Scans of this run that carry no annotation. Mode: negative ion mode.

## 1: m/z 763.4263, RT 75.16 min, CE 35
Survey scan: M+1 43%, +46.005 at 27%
LARGE at m/z 569.7072, 570.6102, 613.6152, 614.5657.

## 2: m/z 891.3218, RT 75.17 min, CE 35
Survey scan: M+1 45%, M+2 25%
LARGE at m/z 861.3727, 873.3932.

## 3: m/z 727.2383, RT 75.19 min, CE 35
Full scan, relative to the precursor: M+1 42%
LARGE at m/z 501.2126, 551.2393.
SMALL at m/z 309.2161, 311.1822, 340.1636, 341.2456, 353.1098, 355.2939, 371.1024, 395.2640, 409.1268, 417.2542, 457.2504, 489.3828, 503.3809, 515.3767, 519.2803, 533.2606, 537.3384, 643.3643, 683.3674, 709.2092.

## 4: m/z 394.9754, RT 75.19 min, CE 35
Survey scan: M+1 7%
LARGE at m/z 331.0323.

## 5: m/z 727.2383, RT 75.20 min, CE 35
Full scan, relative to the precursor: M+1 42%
LARGE at m/z 501.2292, 502.2451, 551.2347, 552.3224.
SMALL at m/z 279.1285, 309.2276, 311.3199, 341.2207, 353.2858, 371.1887, 395.2158, 455.3692, 457.1800, 489.3235, 515.4218, 519.2770, 520.2502, 533.3281, 537.3127, 683.3535, 709.4003, 710.3752.

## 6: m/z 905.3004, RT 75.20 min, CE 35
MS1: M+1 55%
LARGE at m/z 875.3069, 887.2066.
SMALL at m/z 353.3006, 513.0803, 569.2496, 675.5450, 858.6186.

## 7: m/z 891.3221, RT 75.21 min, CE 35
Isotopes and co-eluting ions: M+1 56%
LARGE at m/z 861.4387, 873.3972.
SMALL at m/z 711.4019, 755.3201.

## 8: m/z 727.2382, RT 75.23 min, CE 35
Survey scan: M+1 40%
LARGE at m/z 395.2731, 501.2412, 502.2264, 551.2453, 552.3489.
SMALL at m/z 340.1594, 341.1126, 353.1933, 371.2680, 396.1501, 409.2415, 457.2725, 458.2220, 489.2161, 515.1628, 519.2782, 520.2491, 533.2890, 537.2583, 683.3063, 709.3593, 710.1882.

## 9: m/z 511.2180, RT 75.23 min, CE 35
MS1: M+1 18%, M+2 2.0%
LARGE at m/z 292.9536, 361.2771, 405.9178, 414.0934, 416.2547, 422.8788, 432.9553, 448.5029, 464.7036, 467.2817, 468.3242, 472.2610, 475.3546, 479.5650, 480.7561, 493.5063.
SMALL at m/z 157.2049, 199.1205, 427.3956, 449.5251, 465.4001, 492.2656.

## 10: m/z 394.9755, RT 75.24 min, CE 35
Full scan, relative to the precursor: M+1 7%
LARGE at m/z 331.0363.

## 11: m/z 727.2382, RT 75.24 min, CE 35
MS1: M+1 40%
LARGE at m/z 501.2789, 502.2787, 551.2635, 552.2910.
SMALL at m/z 341.2049, 353.2803, 354.1988, 372.2509, 395.1843, 396.2159, 455.3365, 490.0584, 503.2233, 516.2993, 519.1923, 520.3259, 533.4656, 534.2453, 538.1945, 553.2634, 684.3188, 710.2442.

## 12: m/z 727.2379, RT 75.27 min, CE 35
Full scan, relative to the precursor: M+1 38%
LARGE at m/z 501.3194, 502.2598, 551.2383, 552.2844.
SMALL at m/z 341.2604, 342.2266, 395.2079, 396.2913, 455.3895, 457.2852, 458.2287, 490.2583, 503.3893, 516.1907, 520.2108, 521.1984, 534.2559, 537.4251, 538.3959, 553.2651, 684.2744, 710.1614.

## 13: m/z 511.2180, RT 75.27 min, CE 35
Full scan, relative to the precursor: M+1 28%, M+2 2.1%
LARGE at m/z 261.9669, 329.2938, 356.2178, 375.2628, 423.8284, 426.9858, 432.8694, 465.3378, 467.2664, 484.2404, 492.0947, 493.5166.
SMALL at m/z 241.0131, 267.1367, 349.4166, 392.6576, 431.4639, 433.5280, 437.3677, 448.3232, 456.3008, 479.1984.

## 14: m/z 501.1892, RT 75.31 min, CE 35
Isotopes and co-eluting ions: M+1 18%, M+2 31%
LARGE at m/z 175.0168.
SMALL at m/z 193.1353, 289.2509, 299.2580, 317.2906, 329.3068, 341.3122, 347.2405, 373.0542, 389.4120, 433.1864, 469.1025.

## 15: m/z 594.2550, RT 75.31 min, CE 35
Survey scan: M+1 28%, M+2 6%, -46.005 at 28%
LARGE at m/z 518.3127, 550.2867.
SMALL at m/z 209.0878, 245.2950, 275.0530, 299.1193, 300.1469, 341.0771, 366.0518, 424.4067, 457.4117, 496.8069, 531.8069, 532.4349, 533.3704, 542.5031, 558.7061, 561.9591, 576.4876, 578.6763, 579.8223.

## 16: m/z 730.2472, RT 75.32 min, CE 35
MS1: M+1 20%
LARGE at m/z 502.2771, 503.2440, 504.2796, 552.2479, 553.3334, 554.3064, 711.7941.
SMALL at m/z 341.0364, 354.1691, 372.0551, 397.3735, 411.2414, 491.1899, 501.1711, 520.3141, 521.2980, 535.2957, 536.3370, 538.3379, 539.4057, 551.3583, 686.3782.

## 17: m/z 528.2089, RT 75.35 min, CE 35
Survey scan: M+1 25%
LARGE at m/z 175.0119, 239.8516, 244.3004, 345.3392, 387.3560, 421.5193, 449.9279, 455.7217, 490.3571, 491.8566, 513.5237.
SMALL at m/z 306.3835, 510.3084.

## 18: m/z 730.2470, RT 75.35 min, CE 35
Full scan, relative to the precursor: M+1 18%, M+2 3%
LARGE at m/z 501.2396, 502.4084, 503.2797, 504.3103, 521.3470, 536.2777, 540.2340, 552.4001, 553.3464, 554.3912, 685.8266, 712.2958.
SMALL at m/z 372.2954, 456.5145, 457.2328, 460.2541, 517.4193, 522.2933, 535.2248, 551.4105, 646.4153, 686.5355.

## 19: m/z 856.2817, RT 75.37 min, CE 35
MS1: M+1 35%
LARGE at m/z 305.9864, 402.9976, 766.3302, 809.3876, 810.4981, 812.2270, 820.6491.
SMALL at m/z 254.2492, 335.9330, 490.2846, 524.1467, 528.1782, 570.2654, 608.0070, 642.0610, 653.5605, 728.4356, 796.2772, 798.2264, 817.7818, 819.8945, 835.6760.

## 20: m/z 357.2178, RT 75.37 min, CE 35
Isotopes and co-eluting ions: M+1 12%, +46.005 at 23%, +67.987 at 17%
LARGE at m/z 314.2797, 339.2496.
SMALL at m/z 188.0814, 192.2343, 229.1701, 231.2677, 232.1159, 233.2791, 271.2038, 274.2758, 276.3462, 286.2630, 288.1725, 296.1956, 298.1935, 312.2446, 315.3558, 330.2819, 340.3144, 341.3507.

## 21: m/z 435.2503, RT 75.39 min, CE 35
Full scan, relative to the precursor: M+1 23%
LARGE at m/z 357.2493.
SMALL at m/z 358.3492, 375.3473, 390.3651, 391.3457, 403.0986.

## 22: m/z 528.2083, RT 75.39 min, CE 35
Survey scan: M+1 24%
LARGE at m/z 244.2407, 274.0815, 275.0704, 306.3180, 351.2336, 381.1762, 440.1806, 441.7261, 443.1168, 447.4490, 483.7191, 484.4051, 492.1541, 494.8205, 510.0632.
SMALL at m/z 175.0822, 409.1839, 438.3217, 454.0862.

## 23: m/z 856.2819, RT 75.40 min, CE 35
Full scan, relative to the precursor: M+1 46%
LARGE at m/z 454.3388, 501.2089, 523.8851, 645.5553, 647.4619, 680.0111, 693.5728, 807.9902, 809.5438, 812.2914, 837.5941, 838.5768, 842.2693.
SMALL at m/z 254.1710, 360.3226, 478.6833, 526.3600, 572.0397, 585.0436, 606.5507, 674.3251, 722.5847.

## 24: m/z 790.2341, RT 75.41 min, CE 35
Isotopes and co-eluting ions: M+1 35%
LARGE at m/z 458.1404, 459.2637, 477.5009, 556.6328, 652.3358, 682.2175, 713.3104, 717.3163, 718.2619, 727.1586, 728.6802, 743.8028, 745.4763, 752.2889, 753.6539, 770.8874, 771.6498.
SMALL at m/z 457.1858, 531.5281, 535.5166, 632.8525, 651.0458.

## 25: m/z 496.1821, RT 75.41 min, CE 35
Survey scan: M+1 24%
LARGE at m/z 174.9764.
SMALL at m/z 206.9513, 226.0190, 237.9992, 280.8046, 289.3289, 295.0505, 315.2889, 316.2360, 343.2757, 395.9880, 407.0964, 420.3880, 431.0930, 432.0732, 433.1075, 435.9106, 458.3621, 460.3572, 470.1173, 478.4782, 479.3905.

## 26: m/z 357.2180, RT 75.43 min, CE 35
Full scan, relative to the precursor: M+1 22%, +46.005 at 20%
LARGE at m/z 314.2348, 339.2511.
SMALL at m/z 229.2219, 231.1851, 232.1883, 233.2863, 271.3101, 274.1240, 276.2171, 286.2765, 288.3091, 298.2264, 312.2827, 330.2365, 340.3076.

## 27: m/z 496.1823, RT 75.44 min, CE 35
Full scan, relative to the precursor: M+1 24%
LARGE at m/z 174.9401.
SMALL at m/z 180.9380, 260.9199, 289.0905, 294.3414, 306.3335, 311.0962, 315.1566, 343.1152, 356.0818, 373.2158, 389.0240, 417.4125, 432.3292, 449.5440, 452.4474, 459.4860, 460.2400, 477.4893, 479.4456.

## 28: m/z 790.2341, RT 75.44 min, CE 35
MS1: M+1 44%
LARGE at m/z 417.2092, 458.2776, 459.1533, 497.5787, 614.1539, 651.3884, 669.3228, 676.4119, 721.3794, 727.4176, 746.3383, 752.4446.
SMALL at m/z 341.2761, 460.2009, 521.4688, 566.3123, 625.2900, 644.6374, 671.2894, 703.2541, 743.5560, 760.4291.

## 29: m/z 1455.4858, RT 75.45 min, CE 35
LARGE at m/z 884.5574, 1021.5562, 1261.1062, 1273.4434, 1437.3602.

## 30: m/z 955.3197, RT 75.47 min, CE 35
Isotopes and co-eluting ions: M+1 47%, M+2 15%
LARGE at m/z 803.3643.
SMALL at m/z 463.2568, 491.2142, 545.2117, 569.4690, 643.2026, 653.0022, 679.1644, 683.2015, 773.2751, 817.3342, 835.2767.

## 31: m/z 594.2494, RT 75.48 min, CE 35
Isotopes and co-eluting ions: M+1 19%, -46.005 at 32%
LARGE at m/z 518.3135, 532.4039, 550.3514.
SMALL at m/z 226.0508, 356.0869, 366.2122, 424.6562, 484.4581, 500.2979, 576.3144.

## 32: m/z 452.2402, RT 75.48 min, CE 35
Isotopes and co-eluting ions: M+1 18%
LARGE at m/z 198.7897, 255.2079, 406.2624, 408.3825, 434.1888.
SMALL at m/z 197.9047, 211.9955, 266.0959, 409.0187, 416.0284, 424.3008, 435.2644.

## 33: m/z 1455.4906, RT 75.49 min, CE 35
LARGE at m/z 743.3896, 1124.5273, 1261.6874, 1299.4364, 1412.4965.

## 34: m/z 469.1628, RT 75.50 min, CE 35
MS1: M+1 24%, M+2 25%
LARGE at m/z 175.0499.
SMALL at m/z 289.2178, 329.2796, 433.4806, 450.7101, 451.3438, 452.0874, 454.2415.

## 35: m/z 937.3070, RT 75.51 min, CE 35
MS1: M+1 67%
LARGE at m/z 625.3460, 679.2119, 773.3480, 799.1506, 817.2841.
SMALL at m/z 341.2468, 367.2138, 381.1788, 445.3667, 459.2741, 461.2828, 471.3043, 475.2537, 487.3495, 505.2393, 515.3170, 609.2219, 635.2339, 639.4561, 653.2012, 745.2309, 771.2516.

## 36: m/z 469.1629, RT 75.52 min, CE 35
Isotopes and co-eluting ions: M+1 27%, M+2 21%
LARGE at m/z 175.0537.
SMALL at m/z 341.2966, 373.0792, 425.2663, 432.7948, 450.4514, 451.4026.

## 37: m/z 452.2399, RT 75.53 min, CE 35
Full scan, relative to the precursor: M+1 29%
LARGE at m/z 254.2998, 255.1321, 347.8998, 379.3512, 408.1964, 409.0070, 414.3825.
SMALL at m/z 200.2225, 323.3708, 325.3651, 335.3508, 336.4096, 340.2342, 365.2524, 372.2391, 375.1554, 390.2842, 402.2941, 405.1825, 406.3261, 416.6592, 434.0987.

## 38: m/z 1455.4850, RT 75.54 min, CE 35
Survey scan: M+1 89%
LARGE at m/z 1303.6145, 1305.8320, 1318.5618.
SMALL at m/z 597.4714, 887.1985, 961.3207, 1437.1881.

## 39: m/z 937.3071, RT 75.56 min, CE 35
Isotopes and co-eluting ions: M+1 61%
LARGE at m/z 625.3202, 679.2830, 773.3051, 817.3050.
SMALL at m/z 341.1351, 355.2535, 367.0500, 381.2535, 461.2358, 475.1440, 487.2061, 489.3743, 505.2661, 515.3444, 609.3620, 635.2930, 639.3138, 653.0861, 745.4236, 771.3074, 798.6376, 799.3108.

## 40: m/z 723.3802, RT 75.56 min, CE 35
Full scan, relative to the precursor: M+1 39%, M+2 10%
LARGE at m/z 677.3318.
SMALL at m/z 255.2851, 256.3215, 397.2333, 415.1021.

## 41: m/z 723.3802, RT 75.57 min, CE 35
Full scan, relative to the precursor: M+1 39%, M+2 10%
LARGE at m/z 677.3859, 678.3521.
SMALL at m/z 465.1927, 530.2308, 560.7112, 569.5498, 590.3112, 612.7291, 645.9256, 649.6284, 656.1657, 659.2845, 706.1379, 706.8876.

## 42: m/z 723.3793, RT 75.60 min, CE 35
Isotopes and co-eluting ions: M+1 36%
LARGE at m/z 677.2154.
SMALL at m/z 397.1738.

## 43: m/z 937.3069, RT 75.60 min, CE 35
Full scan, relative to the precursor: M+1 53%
LARGE at m/z 625.2350, 626.3024, 679.2412, 773.2186, 774.3034, 817.2065, 818.3098.
SMALL at m/z 341.2811, 367.2105, 461.2691, 475.2792, 505.1702, 515.2643, 609.2901, 635.3195, 636.3145, 639.2298, 653.1441, 680.2512, 771.3948, 799.2742, 800.2834.

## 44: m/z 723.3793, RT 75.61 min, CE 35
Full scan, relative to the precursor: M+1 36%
LARGE at m/z 677.2868, 678.3770.
SMALL at m/z 255.3142, 390.2064, 397.0452, 398.2842, 415.2685, 680.2803.

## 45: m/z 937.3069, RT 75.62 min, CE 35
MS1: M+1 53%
LARGE at m/z 625.3062, 626.2376, 627.3674, 680.2784, 681.3157, 774.3326, 775.3998, 818.2259, 819.2968.
SMALL at m/z 367.2455, 461.2386, 462.2861, 506.2827, 611.4258, 635.3428, 636.2968, 637.2242, 679.1783, 773.4305, 800.4224, 801.2836, 817.4614.

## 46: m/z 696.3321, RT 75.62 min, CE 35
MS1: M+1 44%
LARGE at m/z 272.3102, 306.1782, 650.1571.
SMALL at m/z 254.0002, 288.1352, 321.1751, 404.3817, 410.2137, 465.3995, 467.3365, 563.6219, 567.0927, 605.9396, 612.7195, 617.5707, 632.1763, 651.5130, 652.5316, 653.1857, 660.3727, 677.8326, 678.5350.

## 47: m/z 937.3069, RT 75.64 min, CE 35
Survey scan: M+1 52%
LARGE at m/z 625.2820, 626.2877, 679.3102, 773.2359, 774.3156, 817.2523, 818.2605.
SMALL at m/z 341.2139, 367.1979, 381.2067, 461.2515, 475.2303, 505.2488, 515.3868, 609.2239, 635.3199, 639.2286, 653.2608, 680.2634, 771.3372, 799.2458, 800.3000.

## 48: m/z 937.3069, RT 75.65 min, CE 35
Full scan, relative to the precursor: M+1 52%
LARGE at m/z 625.2481, 626.2626, 627.3834, 680.2214, 774.3397, 775.3378, 817.4693, 818.2569, 819.2712.
SMALL at m/z 341.3185, 367.1762, 461.1772, 462.2551, 506.1952, 610.3149, 636.3027, 679.2520, 681.3485, 772.2558, 773.4122, 800.2267, 801.3425.

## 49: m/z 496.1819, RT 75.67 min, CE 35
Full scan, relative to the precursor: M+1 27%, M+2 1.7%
LARGE at m/z 174.9850, 176.0665.
SMALL at m/z 144.9818, 153.0833, 180.0404, 203.0960, 360.3594, 373.2626, 374.0790, 389.1516, 395.4061, 396.9187, 417.3638, 419.1456, 423.1154, 433.3300, 450.4524, 451.1697, 461.1821, 465.2108, 479.0692, 480.2623.

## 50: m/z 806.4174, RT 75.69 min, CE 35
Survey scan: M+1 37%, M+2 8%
LARGE at m/z 397.3038, 415.2076, 676.8500, 677.4520, 759.5139.
SMALL at m/z 295.3269, 305.2209, 339.2860, 459.4425, 476.2305, 516.3234, 543.9415, 579.2070, 610.4822, 668.3945, 745.7112, 747.6045, 760.4588, 762.5226, 772.5070, 776.5941, 784.5485.

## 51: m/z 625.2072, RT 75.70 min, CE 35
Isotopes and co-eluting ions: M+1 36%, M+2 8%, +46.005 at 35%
LARGE at m/z 487.2287.
SMALL at m/z 461.3420, 504.2704.

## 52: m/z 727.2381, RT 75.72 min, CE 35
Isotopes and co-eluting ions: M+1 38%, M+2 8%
LARGE at m/z 501.2453, 551.2376, 680.3605.
SMALL at m/z 311.2508, 341.2405, 351.2656, 353.2206, 355.1185, 371.1533, 395.2840, 409.2465, 457.1926, 489.2766, 515.3168, 519.2196, 533.2328, 537.2314, 643.2066, 678.4322, 679.4171, 683.3460, 709.3375.

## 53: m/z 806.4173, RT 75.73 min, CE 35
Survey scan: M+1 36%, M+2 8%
LARGE at m/z 397.3019, 677.2906, 759.8100.
SMALL at m/z 235.0785, 341.1219, 373.3034, 415.1754, 443.6652, 454.4036, 463.3650, 476.2025, 548.3362, 614.3493, 648.6947, 668.2060, 669.8995, 701.2262, 724.8683, 730.3171, 760.9241, 777.4133, 789.5116.

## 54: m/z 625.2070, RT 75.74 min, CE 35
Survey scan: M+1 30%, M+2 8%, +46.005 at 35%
LARGE at m/z 487.2249.

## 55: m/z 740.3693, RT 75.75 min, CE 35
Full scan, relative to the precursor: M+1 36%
LARGE at m/z 410.2405, 568.1733, 653.4543, 658.3813, 695.6616, 696.3352.
SMALL at m/z 275.2050, 296.1175, 430.1713, 458.2751, 494.0300, 498.4000, 509.2725, 530.5734, 546.3074, 704.3182.

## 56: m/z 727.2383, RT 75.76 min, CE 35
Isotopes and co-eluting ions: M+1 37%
LARGE at m/z 501.3098, 551.2397, 680.2513.
SMALL at m/z 309.3558, 311.2479, 340.2561, 341.2697, 353.2308, 371.1621, 395.1849, 409.1277, 457.3503, 489.3077, 503.3865, 515.2627, 519.2723, 533.1548, 537.1754, 678.3318, 679.1484, 683.3768, 709.2576.

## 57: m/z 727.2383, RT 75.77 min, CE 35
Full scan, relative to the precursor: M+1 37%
LARGE at m/z 501.2811, 551.1960.
SMALL at m/z 306.0640, 339.1472, 340.1926, 341.1661, 353.2647, 371.2050, 395.1565, 409.1541, 457.2833, 502.2492, 515.2861, 516.2056, 519.3120, 533.2267, 537.2990, 552.2701, 683.3401, 684.2317, 709.2070, 710.1980.

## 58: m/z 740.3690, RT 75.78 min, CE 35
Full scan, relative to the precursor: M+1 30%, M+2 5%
LARGE at m/z 305.8904, 309.3661, 404.9390, 409.8445, 605.2513, 616.2973, 650.2355, 665.4805, 680.2479, 696.6350, 723.9043.
SMALL at m/z 507.5489, 558.4039, 568.3692, 722.5139.

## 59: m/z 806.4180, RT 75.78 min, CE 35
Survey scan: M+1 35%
LARGE at m/z 397.2574, 677.2372, 678.2529, 761.2067.
SMALL at m/z 296.0314, 398.3879, 415.2086, 479.2106, 505.2203, 568.2805, 615.1512, 635.4541, 687.2115, 745.3525, 760.5092, 763.5662, 769.4164, 771.2520, 788.1105, 789.3502.

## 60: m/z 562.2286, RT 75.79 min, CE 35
LARGE at m/z 174.9919, 269.1356.
SMALL at m/z 191.0012, 239.2748, 264.1386, 271.0513, 301.2175, 329.4088, 350.0903, 353.9130, 387.3595, 415.1093, 430.0233, 431.1329, 432.9245, 484.4016, 494.0850, 515.8210, 525.3879, 543.6466.

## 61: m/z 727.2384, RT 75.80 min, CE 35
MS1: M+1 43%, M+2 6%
LARGE at m/z 501.2085, 502.2427, 519.2839, 551.2206, 552.2455.
SMALL at m/z 256.1582, 306.0275, 311.1109, 341.2145, 353.0615, 355.3037, 371.0934, 395.2328, 409.2726, 489.3813, 515.2224, 520.2993, 533.2407, 537.2790, 683.2670, 709.3900, 710.2737.

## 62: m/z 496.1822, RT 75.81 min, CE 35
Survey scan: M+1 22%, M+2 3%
LARGE at m/z 175.0114.
SMALL at m/z 176.0862, 191.0382, 237.9961, 407.1187, 421.4534, 433.1780, 435.0725, 452.7294, 453.4267, 479.4486, 480.1841, 482.4523.

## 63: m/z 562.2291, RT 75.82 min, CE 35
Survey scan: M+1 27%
LARGE at m/z 174.9763, 269.2061.
SMALL at m/z 235.1825, 279.2974, 289.3061, 313.3741, 329.1726, 371.3051, 373.0654, 381.9008, 405.3642, 417.3849, 431.4335, 433.2011, 441.2361, 518.0728, 524.2319, 526.3527, 528.1766, 530.2034, 535.2814, 544.5224.

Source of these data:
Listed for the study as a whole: Petroselinum crispum, blank sample
Acquired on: LTQ-FT (Thermo Fisher Scientific)
Sample: cultivar: Paramount; organism: Petroselinum crispum; tissue: root
Project: LC-MS analysis of parsley
